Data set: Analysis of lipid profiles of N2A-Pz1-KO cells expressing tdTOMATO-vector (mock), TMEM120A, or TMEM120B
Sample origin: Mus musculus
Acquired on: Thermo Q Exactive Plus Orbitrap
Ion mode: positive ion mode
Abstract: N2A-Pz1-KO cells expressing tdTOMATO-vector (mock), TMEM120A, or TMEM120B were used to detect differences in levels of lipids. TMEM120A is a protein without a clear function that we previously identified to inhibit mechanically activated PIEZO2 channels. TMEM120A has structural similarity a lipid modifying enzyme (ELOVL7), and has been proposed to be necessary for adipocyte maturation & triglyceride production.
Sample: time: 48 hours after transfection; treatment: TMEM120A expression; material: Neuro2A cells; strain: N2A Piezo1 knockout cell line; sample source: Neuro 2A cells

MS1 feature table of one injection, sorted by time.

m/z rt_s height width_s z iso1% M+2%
552.3053 596 5.3e5 12 - - -
363.3098 596 2.4e5 12 - - -
464.4304 596 1.9e5 11 1 34 -
330.2713 596 1.5e5 13 - - -
324.2891 596 1.2e5 11 - - -
623.4518 596 2.2e5 6 1 30 -
478.4465 596 1.2e5 13 - - -
359.3302 596 1.0e5 9 - - -
438.3580 596 9.1e4 17 - - -
506.3596 597 2.0e5 13 1 34 -
862.6448 597 1.4e5 10 1 56 -
375.3656 597 1.1e5 12 - - -
374.3258 597 9.5e4 16 - - -
351.2499 598 6.3e5 15 1 20 -
346.2945 598 5.1e5 13 1 26 -
601.4387 598 1.8e5 9 2 75 -
329.2680 598 6.4e5 15 - - -
514.3497 598 3.9e5 11 1 27 -
401.3731 599 2.6e5 11 - - -
468.3080 599 2.0e5 14 1 33 -
553.3087 599 1.6e5 13 - - -
390.3359 599 1.4e5 27 - - -
412.4142 599 9.4e4 12 - - -
462.2958 599 4.4e5 25 1 25 -
317.2470 599 1.2e5 12 - - -
562.4095 599 9.0e4 10 - - -
492.3311 601 1.2e5 11 1 38 -
818.6186 601 1.9e5 12 - - -
579.4257 601 1.7e5 10 2 68 -
318.2188 601 9.1e4 10 - - -
325.3208 602 5.1e5 11 1 25 -
411.1713 602 4.1e5 16 - - -
676.4536 602 1.9e5 24 1 44 -
512.2917 602 3.2e5 16 - - -
558.3523 602 2.5e5 12 1 36 -
340.3932 602 1.6e5 12 1 25 -
454.3884 602 1.5e5 11 - - -
428.1980 602 1.2e5 17 - - -
368.2789 602 1.2e5 15 - - -
652.4541 602 1.2e5 11 1 40 -
378.3571 602 8.9e4 22 - - -
350.3259 603 5.2e5 16 1 25 -
604.3940 603 3.2e5 11 1 31 -
499.2797 603 9.6e4 16 - - -
819.6221 603 9.4e4 12 - - -
333.2993 604 2.1e5 16 - - -
420.3313 604 1.9e5 17 1 27 -
557.4125 604 1.8e5 8 2 58 -
532.3637 604 9.1e4 12 - - -
774.5924 604 3.2e5 11 1 42 14
541.4497 604 3.0e5 12 - - -
412.1747 604 1.0e5 16 - - -
420.4041 605 1.8e5 16 - - -
464.3131 606 1.8e5 11 1 26 -
535.3996 606 1.5e5 12 2 76 -
334.2946 606 1.4e5 16 - - -
317.2681 607 1.6e5 12 - - -
513.2951 607 9.8e4 16 - - -
652.4175 607 9.4e4 10 1 41 -
405.3205 607 4.3e5 15 - - -
427.3024 608 7.1e5 14 1 27 -
422.3469 608 5.9e5 15 1 26 -
498.2762 608 3.0e5 17 - - -
339.2500 609 1.8e5 11 - - -
322.2709 609 1.2e5 11 - - -
730.5663 609 3.9e5 12 1 45 10
550.2873 609 2.1e5 13 - - -
488.3106 609 1.4e5 13 - - -
513.3864 610 1.4e5 10 2 75 -
301.2925 610 1.1e5 9 - - -
674.4614 610 1.0e5 11 1 41 -
406.3238 610 9.8e4 16 - - -
356.3516 611 3.9e5 15 - - -
420.3102 611 3.0e5 11 - - -
300.2891 611 2.2e5 12 - - -
697.3369 611 1.8e5 11 - - -
596.3552 611 8.9e4 12 1 37 -
668.3466 611 1.8e5 11 1 38 -
425.2655 611 1.7e5 11 1 29 -
675.2601 611 1.6e5 9 1 44 -
315.2524 611 1.0e5 14 - - -
337.2722 612 1.4e5 18 - - -
697.3615 612 2.2e5 11 1 43 -
495.3271 612 1.6e5 13 - - -
425.3019 613 8.0e5 16 1 26 -
680.4486 613 3.8e5 12 1 40 -
710.3934 613 2.3e5 13 - - -
319.2626 613 1.4e5 12 1 28 -
424.3415 613 1.0e5 13 1 37 -
401.2655 613 8.3e5 11 1 27 -
379.2836 613 4.3e5 11 1 26 -
683.4677 613 1.3e5 22 - - -
377.2655 614 3.0e5 15 1 23 -
406.3521 614 1.5e5 18 - - -
686.5401 614 5.1e5 12 1 39 -
311.2548 614 2.3e5 13 1 22 -
411.3074 614 2.1e5 17 - - -
372.3102 615 3.8e5 15 1 23 -
427.3888 615 2.3e5 12 - - -
309.2754 615 1.3e5 10 - - -
491.3737 615 1.2e5 11 2 55 -
389.3254 615 1.0e5 17 - - -
357.3549 615 1.0e5 15 - - -
566.3443 615 9.6e4 12 - - -
457.3493 616 1.1e5 11 - - -
554.3439 616 1.8e5 13 - - -
306.2997 616 1.7e5 17 - - -
355.2837 616 1.7e5 16 1 30 -
496.3756 617 4.4e5 11 1 30 -
556.3389 617 4.2e5 15 1 43 -
636.4589 617 1.1e5 17 - - -
640.4537 617 1.1e5 11 - - -
347.2938 618 1.3e5 10 - - -
562.3262 618 2.4e5 12 1 29 -
643.5174 618 2.4e5 11 - - -
628.3552 618 1.9e5 12 - - -
330.2997 618 1.9e5 19 - - -
798.5116 618 1.3e5 26 - - -
662.4015 618 1.1e5 12 - - -
604.3106 618 1.1e5 10 - - -
631.3295 619 1.7e5 12 1 34 -
466.4250 619 1.1e5 12 - - -
642.5140 620 6.1e5 12 - - -
307.2263 620 2.5e5 12 - - -
305.2471 620 2.0e5 16 - - -
431.3360 620 9.6e4 16 - - -
371.3990 620 1.1e5 13 - - -
876.6602 621 1.3e5 10 - - -
400.3779 621 1.2e5 21 - - -
574.3858 621 2.3e5 13 - - -
583.3843 621 1.6e5 10 - - -
357.3833 621 1.3e5 14 1 26 -
791.5590 621 9.7e4 9 2 70 -
301.3208 622 1.5e5 11 - - -
391.3410 622 1.1e5 11 - - -
399.3075 622 8.9e4 12 - - -
682.4645 624 3.2e5 32 - - -
706.4643 624 1.3e5 13 1 42 -
408.3676 624 6.4e5 17 1 24 -
580.3601 625 2.2e5 18 - - -
598.4880 625 7.9e5 11 1 32 7
664.4536 625 2.4e5 12 1 46 -
694.4642 625 2.3e5 22 - - -
769.5460 625 1.6e5 7 2 51 -
650.4380 625 1.5e5 11 1 42 -
478.4463 625 1.3e5 13 - - -
526.2871 626 2.3e5 12 1 23 -
708.4800 626 1.5e5 31 - - -
832.6343 626 1.3e5 11 1 55 -
718.4618 626 4.2e5 11 1 47 9
326.3048 627 2.3e5 13 1 26 -
554.3208 627 2.0e5 12 - - -
520.3395 627 1.4e5 14 1 39 -
427.2815 627 1.3e5 13 - - -
588.3412 627 1.0e5 11 1 31 -
747.5328 628 1.6e5 10 - - -
422.3259 628 2.2e5 11 1 32 -
875.3637 628 9.4e4 29 - - -
522.3912 628 9.3e4 12 - - -
321.2422 629 2.5e5 10 - - -
805.2856 629 9.7e4 27 - - -
427.3024 630 8.6e5 13 1 24 -
405.3204 630 4.0e5 13 1 28 -
488.3633 630 1.8e5 10 - - -
332.3153 630 2.2e5 15 1 24 -
748.0345 630 1.4e5 10 - - -
435.3463 630 1.1e5 13 1 34 -
620.3914 630 1.0e5 13 1 40 -
465.3780 631 2.2e5 12 - - -
725.5197 631 2.2e5 9 2 78 -
621.3095 631 1.3e5 10 - - -
365.3450 631 9.6e4 11 - - -
487.3598 632 6.8e5 11 - - -
554.4617 632 8.4e5 12 1 34 7
482.4044 632 2.4e5 12 - - -
301.2132 632 1.9e5 12 1 23 -
788.6079 632 1.6e5 10 - - -
434.4197 632 1.4e5 16 - - -
369.2395 633 2.2e5 11 1 20 -
325.2132 633 2.1e5 12 - - -
703.5066 633 3.4e5 10 2 68 -
683.5422 633 1.3e5 8 - - -
347.3151 633 1.1e5 11 - - -
320.2579 634 6.6e5 10 1 23 -
510.3459 634 6.0e5 15 - - -
374.3067 634 1.7e5 11 - - -
704.5095 634 1.2e5 6 - - -
628.1940 634 9.0e4 9 1 41 -
337.2706 634 3.8e5 16 1 24 -
376.3415 634 3.7e5 12 1 27 -
327.3364 635 4.3e5 13 1 23 -
305.2639 635 2.6e5 12 - - -
379.2619 635 2.1e5 12 1 23 -
744.4775 635 1.6e5 16 1 47 -
315.2889 636 2.9e5 17 1 19 -
744.5820 636 1.8e5 12 1 38 -
690.4690 636 1.3e5 27 - - -
362.3258 636 9.4e4 12 - - -
681.4936 636 4.1e5 10 2 67 -
349.2772 637 2.2e5 12 - - -
